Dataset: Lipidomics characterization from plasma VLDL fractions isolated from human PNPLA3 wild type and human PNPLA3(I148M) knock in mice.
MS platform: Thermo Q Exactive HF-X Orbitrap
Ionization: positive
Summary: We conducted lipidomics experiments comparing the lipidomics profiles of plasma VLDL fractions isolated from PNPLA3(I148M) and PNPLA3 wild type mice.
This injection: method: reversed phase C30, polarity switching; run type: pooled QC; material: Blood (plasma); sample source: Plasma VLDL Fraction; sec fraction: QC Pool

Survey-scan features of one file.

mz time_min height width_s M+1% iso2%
1063.2474 18.18 1.2e6 8 - -
1106.3087 18.18 1.2e6 7 - -
225.1710 18.19 4.9e6 473 - -
327.2504 18.22 2.4e6 364 20 -
343.1726 18.27 1.5e6 26 17 -
271.1514 18.28 1.7e6 23 - -
815.7005 18.37 3.3e6 11 50 17
989.8626 18.49 5.8e6 6 71 23
967.8807 18.50 5.9e6 7 69 46
947.9120 18.50 1.2e6 8 77 25
1152.2443 18.56 1.7e6 7 - -
1155.3269 18.58 8.5e6 7 95 104
282.3226 18.58 2.8e6 6 - -
282.5722 18.58 2.7e6 6 45 -
1129.1702 18.58 1.7e6 5 94 -
282.3327 18.58 1.6e6 7 - -
282.5823 18.58 1.6e6 7 49 -
282.0827 18.58 1.5e6 6 - -
1180.3273 18.58 1.2e6 5 - -
1128.3174 18.59 2.4e8 6 111 -
1182.3435 18.59 5.6e6 7 98 67
1196.3579 18.59 3.0e6 8 106 58
282.0727 18.59 2.7e6 6 - -
1195.3583 18.59 2.3e6 7 - -
282.8221 18.59 2.0e6 6 25 -
1129.4655 18.59 1.7e6 6 100 -
1113.2913 18.59 1.2e6 6 84 84
1169.3434 18.59 1.2e6 8 - -
1181.3426 18.60 4.7e6 8 - -
1151.2445 18.60 2.2e6 7 - -
1171.3460 18.60 1.9e6 8 107 75
1149.2453 18.60 1.6e6 7 113 -
1170.3425 18.60 1.6e6 8 - -
1199.3540 18.62 4.1e6 9 - -
343.1726 18.84 1.5e6 20 18 -
343.1727 19.08 1.5e6 16 - -
723.6020 19.13 5.9e6 16 52 -
704.6355 19.13 1.6e6 14 22 -
966.7555 19.39 2.0e6 5 75 28
723.6019 19.48 6.1e6 13 - -
707.6068 19.48 3.0e6 13 53 15
704.6355 19.48 1.6e6 12 26 -
942.7556 19.60 3.6e6 6 65 24
992.7714 19.61 2.5e6 6 72 24
723.6020 19.69 6.0e6 12 - -
707.6068 19.69 2.7e6 12 52 14
704.6357 19.69 1.5e6 12 - -
343.1728 19.75 1.6e6 12 - -
968.7714 19.82 4.5e6 6 74 28
868.7398 19.89 1.3e6 9 65 17
918.7557 19.92 3.3e6 8 72 30
707.6068 19.92 2.8e6 10 - -
708.6101 19.97 1.3e6 11 - -
894.7552 19.98 2.9e6 6 68 23
704.6357 19.98 1.6e6 10 25 -
949.7264 20.00 2.4e6 5 63 25
944.7713 20.01 1.1e7 5 72 23
994.7864 20.13 1.8e6 6 69 30
868.7397 20.14 1.6e6 7 63 -
968.7707 20.16 1.6e6 6 82 -
918.7555 20.16 1.2e6 7 66 -
271.1515 20.19 1.9e6 11 10 -
704.6355 20.19 1.7e6 10 27 -
925.7261 20.20 1.7e6 5 65 23
970.7864 20.32 4.9e6 6 68 26
875.7108 20.32 1.6e6 8 63 23
870.7554 20.33 8.1e6 8 63 21
894.7553 20.33 6.4e6 8 68 -
944.7706 20.35 2.7e6 6 76 -
899.7107 20.35 1.2e6 9 67 -
896.7704 20.39 1.6e7 7 63 21
901.7258 20.39 2.9e6 6 65 23
844.7394 20.39 2.4e6 16 59 19
967.8076 20.39 1.4e6 8 69 25
951.7419 20.49 2.0e6 8 72 27
1017.8240 20.49 1.3e6 6 78 28
946.7866 20.51 1.8e7 6 69 23
920.7711 20.52 3.6e7 5 67 24
870.7553 20.52 1.2e7 7 61 20
925.7262 20.52 4.3e6 6 69 -
991.8086 20.52 2.7e6 6 70 30
875.7109 20.52 1.7e6 8 51 18
707.6065 20.58 2.6e6 7 - -
858.7551 20.58 1.4e6 5 61 26
927.7418 20.67 2.3e6 8 59 23
993.8245 20.68 1.3e6 9 62 28
901.7262 20.70 3.6e6 6 55 -
896.7709 20.71 2.5e7 6 61 -
922.7865 20.71 1.6e7 9 63 23
967.8082 20.71 2.1e6 6 65 -
846.7551 20.76 2.2e7 7 61 17
851.7104 20.76 3.1e6 7 63 19
917.7914 20.76 2.0e6 7 64 19
820.7393 20.82 2.5e6 13 57 15
903.7414 20.83 5.7e6 6 59 20
969.8232 20.83 4.4e6 6 75 27
898.7861 20.85 6.4e7 5 64 22
872.7709 20.86 1.5e8 6 61 19
943.8076 20.86 1.0e7 6 76 24
218.1877 20.86 1.4e6 6 21 -
